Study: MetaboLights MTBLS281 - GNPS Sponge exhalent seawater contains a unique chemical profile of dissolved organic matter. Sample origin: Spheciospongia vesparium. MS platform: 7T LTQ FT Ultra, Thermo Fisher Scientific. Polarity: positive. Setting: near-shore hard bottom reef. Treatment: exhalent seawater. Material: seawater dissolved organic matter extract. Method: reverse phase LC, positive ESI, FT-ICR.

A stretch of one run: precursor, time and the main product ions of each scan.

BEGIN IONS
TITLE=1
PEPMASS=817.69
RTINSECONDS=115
354.259 20
371.237 24
378.236 20
398.222 27
436.896 18
615.404 18
720.612 19
733.183 20
755.231 20
773.614 36
781.156 31
782.578 30
790.863 14
798.954 64
799.592 100
800.207 15
805.192 51
808.477 22
END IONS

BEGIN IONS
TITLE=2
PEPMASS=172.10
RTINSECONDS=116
85.914 6
88.056 9
88.977 11
90.064 7
95.030 5
96.018 7
98.035 6
111.925 12
112.960 49
114.113 14
116.065 17
126.049 10
130.076 56
130.945 28
139.991 4
144.032 13
154.008 100
154.993 5
END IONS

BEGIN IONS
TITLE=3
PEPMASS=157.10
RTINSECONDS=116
82.927 4
96.932 11
99.112 2
101.079 3
110.937 22
112.092 3
113.075 3
113.940 4
114.993 7
120.962 5
125.039 3
129.029 6
139.033 100
140.020 6
END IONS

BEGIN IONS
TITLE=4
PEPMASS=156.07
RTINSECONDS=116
59.924 3
73.048 2
95.914 10
96.894 5
98.091 3
98.924 2
99.909 2
109.960 30
112.100 3
113.002 4
113.887 100
114.898 2
127.949 20
137.895 91
138.896 14
END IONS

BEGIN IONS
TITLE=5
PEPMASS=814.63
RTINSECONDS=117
390.156 32
423.967 34
466.796 29
470.672 39
502.195 16
557.117 21
581.032 49
605.177 22
639.287 22
668.363 100
698.205 15
715.870 62
742.782 14
769.843 28
771.087 71
795.933 56
796.665 99
801.750 16
END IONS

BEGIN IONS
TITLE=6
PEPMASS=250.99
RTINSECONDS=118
176.158 22
188.098 6
190.066 11
190.987 27
205.092 17
206.000 16
207.034 7
209.077 8
209.884 100
214.089 5
214.974 6
222.066 6
223.047 12
232.027 34
233.030 88
234.057 13
235.149 6
241.123 5
END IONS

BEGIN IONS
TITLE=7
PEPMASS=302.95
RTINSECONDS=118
197.053 2
242.295 4
243.217 3
244.218 3
256.082 5
257.111 3
258.150 4
259.219 6
260.308 3
261.264 3
261.783 100
266.009 5
267.112 6
274.052 3
275.120 3
284.084 29
285.049 37
286.070 8
END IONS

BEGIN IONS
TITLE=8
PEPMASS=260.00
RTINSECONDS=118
129.082 8
156.076 20
194.925 7
199.020 8
200.059 26
213.031 11
213.983 16
215.057 7
218.059 11
218.745 56
223.074 8
224.091 9
228.012 9
232.139 11
241.085 57
242.034 100
243.070 16
251.064 11
END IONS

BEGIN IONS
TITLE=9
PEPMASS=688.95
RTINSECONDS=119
554.749 26
590.571 26
608.212 58
609.489 22
614.182 25
626.040 28
635.903 23
639.700 51
642.024 21
644.097 72
645.150 82
652.928 48
657.172 27
663.215 52
670.328 100
671.202 97
672.239 26
679.453 39
END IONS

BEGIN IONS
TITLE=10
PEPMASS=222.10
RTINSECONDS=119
88.022 18
116.036 8
129.958 11
148.009 55
158.086 6
160.036 13
162.071 14
175.998 12
177.041 6
177.947 14
179.873 10
185.896 6
194.165 12
204.003 100
205.030 11
207.050 13
213.259 10
222.096 65
END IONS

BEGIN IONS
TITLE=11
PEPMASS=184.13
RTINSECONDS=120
83.897 3
85.951 6
102.057 15
103.978 6
112.051 8
124.080 13
125.007 7
126.046 9
130.020 6
137.941 21
139.018 3
140.148 8
141.974 56
142.868 13
156.137 7
166.001 100
167.116 11
175.798 4
END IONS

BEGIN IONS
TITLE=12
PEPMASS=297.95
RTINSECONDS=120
167.054 5
224.101 6
235.045 6
236.078 8
236.976 11
238.061 42
239.033 5
250.938 12
252.180 12
253.199 17
254.138 18
261.091 5
262.112 21
269.300 6
270.216 7
279.094 64
280.065 100
281.089 21
END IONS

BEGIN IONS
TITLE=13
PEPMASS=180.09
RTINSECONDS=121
97.988 9
112.016 7
121.164 7
122.093 5
123.923 10
125.867 5
133.989 9
135.025 11
136.020 7
137.081 19
138.042 23
138.928 16
147.896 5
149.983 11
152.006 23
158.063 6
161.997 100
163.056 31
END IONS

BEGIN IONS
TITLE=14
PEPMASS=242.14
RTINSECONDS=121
142.077 6
148.070 28
156.109 10
162.124 5
166.013 6
180.173 5
182.073 27
183.116 9
196.142 16
197.041 18
198.174 13
200.105 4
200.858 10
206.213 11
214.070 7
224.084 100
224.957 27
232.915 10
END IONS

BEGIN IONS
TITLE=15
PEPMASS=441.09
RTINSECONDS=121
323.907 4
362.381 5
379.228 10
394.231 7
395.089 9
396.208 22
397.092 22
398.009 4
404.163 7
405.204 14
405.989 4
413.327 5
418.672 4
422.207 48
423.098 100
424.005 28
431.428 5
432.347 7
END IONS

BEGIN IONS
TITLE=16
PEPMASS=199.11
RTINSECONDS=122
81.044 14
82.941 11
84.057 9
96.975 10
100.064 8
107.000 7
110.113 8
110.908 12
121.063 9
135.054 6
138.999 96
152.989 10
157.056 11
157.931 78
163.061 19
181.079 73
182.109 8
199.110 100
END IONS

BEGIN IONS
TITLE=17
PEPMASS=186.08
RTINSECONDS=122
59.996 5
113.870 2
125.935 17
127.022 7
127.974 5
129.977 6
138.126 4
140.047 16
142.169 4
143.993 23
150.110 3
151.005 3
154.187 2
156.020 4
157.990 4
163.078 3
168.009 100
169.116 9
END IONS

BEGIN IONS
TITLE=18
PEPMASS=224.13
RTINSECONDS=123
121.007 8
143.845 67
149.947 11
161.964 8
163.019 11
164.059 13
164.874 33
178.106 22
179.143 12
180.020 12
181.978 11
182.853 26
191.948 7
196.161 10
202.869 8
206.096 100
207.075 16
215.136 9
END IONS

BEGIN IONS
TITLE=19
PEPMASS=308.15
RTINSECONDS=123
187.046 4
195.211 3
205.098 4
220.140 4
246.040 11
246.996 7
248.154 9
262.089 15
263.117 12
264.209 16
267.036 4
272.012 21
273.086 4
276.095 5
289.023 8
290.172 100
291.113 28
299.311 9
END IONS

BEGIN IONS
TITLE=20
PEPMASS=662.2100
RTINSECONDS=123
458.998 17
527.882 12
529.565 20
562.438 9
572.516 13
586.991 9
590.513 10
591.148 14
602.215 15
618.412 29
626.208 10
641.794 10
643.429 12
644.028 100
644.794 19
652.848 18
653.776 13
656.804 10
END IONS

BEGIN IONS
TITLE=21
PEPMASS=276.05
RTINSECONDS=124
196.024 17
202.141 7
212.107 7
214.056 10
215.125 8
216.086 16
217.138 7
226.217 7
230.030 20
231.088 12
231.986 18
234.053 6
240.213 11
254.072 6
257.118 30
258.081 100
259.189 25
266.898 10
END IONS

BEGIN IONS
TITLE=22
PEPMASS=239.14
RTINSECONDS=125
83.921 100
134.847 5
159.181 6
174.981 7
176.927 6
179.102 10
180.164 5
185.229 5
193.200 12
194.179 6
194.970 12
197.024 7
197.897 45
203.188 5
210.944 9
216.110 6
221.001 99
222.088 18
END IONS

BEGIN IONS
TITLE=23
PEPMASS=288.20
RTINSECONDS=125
156.145 6
157.019 14
158.037 11
175.165 41
215.034 3
215.858 3
226.876 3
228.174 14
229.106 20
234.041 3
242.219 8
243.097 3
244.054 6
252.220 6
253.166 9
260.081 8
270.020 82
271.098 100
END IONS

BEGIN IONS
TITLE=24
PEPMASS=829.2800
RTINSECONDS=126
419.081 13
563.222 16
571.978 15
654.282 14
678.330 36
686.317 12
711.955 20
717.272 28
728.193 23
765.178 20
773.279 14
785.247 34
789.185 25
789.882 31
810.470 25
811.271 100
812.048 22
819.595 18
END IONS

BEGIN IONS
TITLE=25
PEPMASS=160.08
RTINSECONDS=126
88.062 2
98.038 4
99.113 3
100.109 2
101.076 2
101.962 2
114.054 7
116.108 2
117.930 18
130.111 4
132.048 6
141.927 100
142.948 6
151.120 3
END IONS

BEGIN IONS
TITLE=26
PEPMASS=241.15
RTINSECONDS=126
83.954 13
128.082 7
144.100 8
181.117 16
182.115 5
183.106 5
185.124 5
195.048 21
196.069 49
197.100 12
198.998 9
199.959 7
205.071 10
209.177 8
213.063 17
223.013 100
224.020 21
231.946 10
END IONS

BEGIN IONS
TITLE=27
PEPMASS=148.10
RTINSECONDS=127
67.085 3
72.093 4
81.037 3
86.041 2
88.052 6
102.080 11
103.065 5
103.897 4
106.001 8
112.875 6
115.946 8
120.073 15
127.137 3
129.962 100
139.021 39
END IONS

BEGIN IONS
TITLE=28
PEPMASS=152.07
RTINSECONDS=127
82.105 4
82.968 56
97.047 4
109.038 7
109.879 100
110.894 42
111.948 3
123.903 29
130.939 16
133.877 52
135.030 17
END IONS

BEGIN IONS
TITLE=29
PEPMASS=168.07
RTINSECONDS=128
107.903 3
111.968 2
121.945 4
123.960 4
125.986 100
136.077 3
138.006 2
140.006 7
149.996 70
END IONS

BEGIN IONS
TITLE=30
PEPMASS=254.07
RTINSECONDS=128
87.954 24
101.988 20
113.999 12
129.975 21
148.002 75
162.019 43
169.994 14
178.996 10
179.950 21
194.072 28
207.173 11
208.041 20
209.119 12
210.130 14
226.227 11
235.074 45
236.072 100
236.990 16
END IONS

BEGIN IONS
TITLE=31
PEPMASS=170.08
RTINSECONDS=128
81.974 5
95.936 2
97.999 2
99.936 4
109.940 17
111.007 9
113.911 3
123.947 11
125.089 3
126.028 5
127.971 71
128.870 3
137.953 7
141.966 12
143.014 4
152.015 100
153.108 6
160.988 3
END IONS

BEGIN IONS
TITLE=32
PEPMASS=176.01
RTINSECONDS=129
80.896 7
99.052 6
107.974 21
108.962 7
115.915 9
130.044 14
132.098 6
133.026 11
133.965 46
135.100 8
145.987 9
147.103 21
148.021 77
157.112 54
158.023 100
159.185 7
161.148 8
166.913 8
END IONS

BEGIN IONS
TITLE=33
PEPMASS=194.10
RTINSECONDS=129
134.070 5
135.116 5
136.148 3
137.062 7
138.082 7
148.028 13
150.063 4
151.080 7
152.019 25
153.067 14
163.109 4
165.062 5
166.027 19
171.125 5
176.022 70
177.094 21
184.781 6
194.104 100
END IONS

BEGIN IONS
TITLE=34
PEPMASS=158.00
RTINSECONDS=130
88.006 2
97.975 2
101.976 22
106.882 26
111.999 4
115.987 4
116.874 100
129.982 3
140.009 11
141.065 2
END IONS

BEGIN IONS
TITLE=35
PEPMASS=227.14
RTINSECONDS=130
83.987 8
138.987 5
142.110 4
157.117 6
167.100 14
167.967 11
169.058 3
181.032 17
182.210 4
182.948 8
183.957 7
185.899 4
191.019 10
191.839 4
195.079 4
199.082 8
209.033 100
210.047 18
END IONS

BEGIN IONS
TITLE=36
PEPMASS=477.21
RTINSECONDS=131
231.142 3
287.129 5
295.035 3
312.986 11
339.166 8
375.224 3
393.139 9
411.174 6
431.175 5
432.306 5
433.174 6
441.268 7
454.409 4
458.242 15
459.133 100
460.070 21
467.704 4
468.488 5
END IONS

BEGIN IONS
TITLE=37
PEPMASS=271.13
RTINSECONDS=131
140.026 4
157.075 4
185.096 4
206.967 4
209.002 7
210.154 4
211.018 16
212.245 6
225.037 15
226.039 4
227.123 15
229.139 4
235.015 10
243.111 12
251.882 9
253.097 100
254.093 16
262.267 6
END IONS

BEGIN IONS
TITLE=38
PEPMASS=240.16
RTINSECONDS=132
83.906 28
84.969 20
126.065 4
150.009 9
168.086 4
179.966 12
181.044 8
182.065 5
194.062 17
195.179 5
196.090 17
197.074 4
204.067 6
208.102 6
212.068 8
222.079 100
222.982 15
230.922 18
END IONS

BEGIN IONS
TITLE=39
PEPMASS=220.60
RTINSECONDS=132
136.137 7
160.032 15
162.080 9
174.122 18
175.026 25
176.051 18
176.943 13
178.097 20
178.998 11
184.125 7
191.073 7
191.980 24
193.160 12
202.005 100
203.039 54
203.984 16
211.031 24
212.271 7
END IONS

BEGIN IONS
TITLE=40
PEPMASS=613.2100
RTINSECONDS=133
426.293 6
481.277 7
498.803 5
532.791 6
534.833 6
552.040 7
567.044 7
568.281 10
569.308 18
570.254 12
577.102 9
577.999 7
591.194 12
594.313 14
595.179 100
596.239 30
603.517 8
604.113 12
END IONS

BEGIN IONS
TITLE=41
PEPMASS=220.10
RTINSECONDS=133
146.080 10
160.014 11
160.971 6
162.014 6
174.070 21
175.126 9
176.030 11
177.050 10
178.038 19
190.000 10
190.999 12
192.072 32
197.082 10
201.165 9
202.074 97
203.181 16
210.962 16
220.104 100
END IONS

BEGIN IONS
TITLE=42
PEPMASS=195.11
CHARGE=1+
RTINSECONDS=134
109.988 3
136.978 4
138.039 72
138.994 11
150.980 3
152.026 8
152.980 5
162.070 30
163.033 26
164.023 3
176.087 4
177.035 19
178.066 5
179.052 100
180.006 20
END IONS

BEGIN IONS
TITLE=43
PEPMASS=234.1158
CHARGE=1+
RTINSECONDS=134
160.032 5
162.125 4
170.044 10
172.067 100
174.089 21
174.919 3
188.142 12
189.024 4
189.953 13
191.084 4
192.051 9
197.992 6
203.150 5
204.021 7
205.992 7
216.002 72
217.082 11
225.092 12
END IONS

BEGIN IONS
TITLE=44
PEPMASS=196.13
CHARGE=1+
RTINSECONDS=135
83.944 5
110.030 5
136.014 11
137.090 8
138.044 7
139.049 5
140.101 8
150.001 40
150.997 5
152.071 11
154.094 13
164.124 6
168.106 12
178.102 100
179.011 15
180.092 9
181.084 35
187.087 7
END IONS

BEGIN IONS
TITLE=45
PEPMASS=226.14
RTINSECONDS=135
99.979 7
107.966 56
110.010 6
114.016 8
134.033 7
148.057 13
150.069 6
166.045 18
176.138 7
180.072 18
182.063 12
184.041 6
190.137 11
194.088 28
208.030 100
209.068 18
211.095 6
217.151 8
END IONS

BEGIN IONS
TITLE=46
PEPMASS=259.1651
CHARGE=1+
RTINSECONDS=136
127.952 9
188.020 24
197.065 6
198.135 7
199.115 9
200.043 7
213.132 17
214.088 9
215.176 15
217.051 9
223.141 8
224.029 9
226.953 6
231.097 13
240.169 35
241.023 100
242.069 35
250.095 12
END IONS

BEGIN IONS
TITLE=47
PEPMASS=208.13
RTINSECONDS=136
144.174 3
146.031 5
147.135 3
148.027 6
149.115 3
149.978 4
152.018 4
162.009 9
163.171 3
164.034 12
165.133 3
165.979 8
178.200 3
180.082 9
190.064 55
191.036 12
192.973 3
208.131 100
END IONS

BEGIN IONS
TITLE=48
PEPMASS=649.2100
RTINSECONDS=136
305.090 4
443.288 5
454.058 9
516.369 6
574.295 4
576.687 4
582.412 5
584.640 6
587.047 12
603.186 6
605.207 24
612.581 11
621.313 5
621.935 6
630.255 22
631.119 100
632.078 27
640.026 10
END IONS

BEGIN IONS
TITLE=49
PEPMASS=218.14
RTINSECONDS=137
84.877 66
126.008 4
138.033 4
144.060 4
158.014 8
158.997 100
161.979 5
167.950 17
172.032 6
174.004 6
175.038 4
175.981 11
181.974 4
185.972 11
190.030 18
200.014 46
200.896 5
208.895 5
END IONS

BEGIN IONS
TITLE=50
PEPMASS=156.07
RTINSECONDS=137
95.907 6
97.983 5
109.969 14
110.884 2
113.889 100
123.969 4
127.957 20
137.983 50
139.041 4
END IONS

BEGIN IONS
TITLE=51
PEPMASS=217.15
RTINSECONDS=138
75.947 10
83.004 8
127.041 7
143.177 6
154.954 16
156.111 6
157.051 9
158.004 14
171.005 31
172.007 25
173.218 15
174.113 9
175.090 15
181.006 9
189.103 24
199.078 100
200.022 49
208.076 9
END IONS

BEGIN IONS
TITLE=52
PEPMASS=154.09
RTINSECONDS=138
81.072 4
95.017 7
96.052 8
97.865 5
108.138 10
108.999 9
109.887 7
111.050 10
111.926 93
112.991 8
121.958 8
124.054 4
125.056 4
125.985 36
126.967 9
135.940 100
137.155 20
145.006 4
END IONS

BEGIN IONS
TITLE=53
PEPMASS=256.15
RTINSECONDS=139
142.059 29
182.066 5
192.105 4
194.136 5
195.163 4
196.097 22
197.203 5
198.166 5
210.115 18
211.096 6
212.132 14
214.161 4
220.105 10
228.106 6
237.046 6
238.159 100
239.061 11
247.066 4
END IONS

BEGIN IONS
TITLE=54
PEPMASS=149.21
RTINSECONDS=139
68.988 7
80.959 6
86.013 5
86.929 6
93.000 10
95.123 5
104.850 9
105.913 13
106.869 28
108.094 7
119.027 6
120.886 85
121.955 17
125.015 9
125.928 10
127.032 5
131.036 100
131.966 46
END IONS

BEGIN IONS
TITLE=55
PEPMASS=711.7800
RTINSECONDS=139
434.236 7
565.320 6
579.167 10
607.913 11
623.246 9
631.212 10
631.985 6
639.452 10
645.080 6
648.102 8
650.221 11
665.166 8
667.227 18
668.110 18
675.120 8
693.072 100
694.153 80
695.163 8
END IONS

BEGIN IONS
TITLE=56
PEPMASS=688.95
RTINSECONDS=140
305.282 6
498.170 7
540.987 6
556.989 9
600.045 9
608.165 6
623.962 11
627.227 8
642.416 6
644.275 37
644.947 10
646.208 7
652.131 8
653.075 11
657.610 15
670.130 100
671.132 72
672.184 8
END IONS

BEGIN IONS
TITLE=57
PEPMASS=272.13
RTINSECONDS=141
169.014 5
169.990 4
181.972 4
183.992 3
208.137 4
209.989 6
212.005 20
213.062 3
226.049 20
227.012 8
228.030 17
230.044 8
236.022 13
237.060 4
244.063 5
254.109 100
255.101 17
263.305 5
END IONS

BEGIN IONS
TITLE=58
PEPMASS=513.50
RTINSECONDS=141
351.377 4
380.991 3
382.335 4
450.020 4
451.128 8
452.192 8
467.094 9
467.991 12
469.043 26
470.183 12
477.058 14
478.188 11
479.066 7
495.084 100
496.027 74
497.077 14
504.092 4
504.750 7
END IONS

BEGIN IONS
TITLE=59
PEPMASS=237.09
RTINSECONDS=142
146.028 100
175.088 2
177.038 6
177.970 2
191.057 12
192.063 3
193.041 6
194.954 3
200.987 2
209.062 5
218.973 54
220.047 5
227.839 2
END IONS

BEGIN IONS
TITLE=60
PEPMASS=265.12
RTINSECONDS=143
176.082 3
179.198 5
192.996 3
201.099 4
203.209 7
204.070 4
205.051 11
206.050 5
219.037 17
220.054 16
221.067 22
222.121 5
223.039 5
229.119 10
237.147 7
247.017 100
248.125 27
256.137 6
END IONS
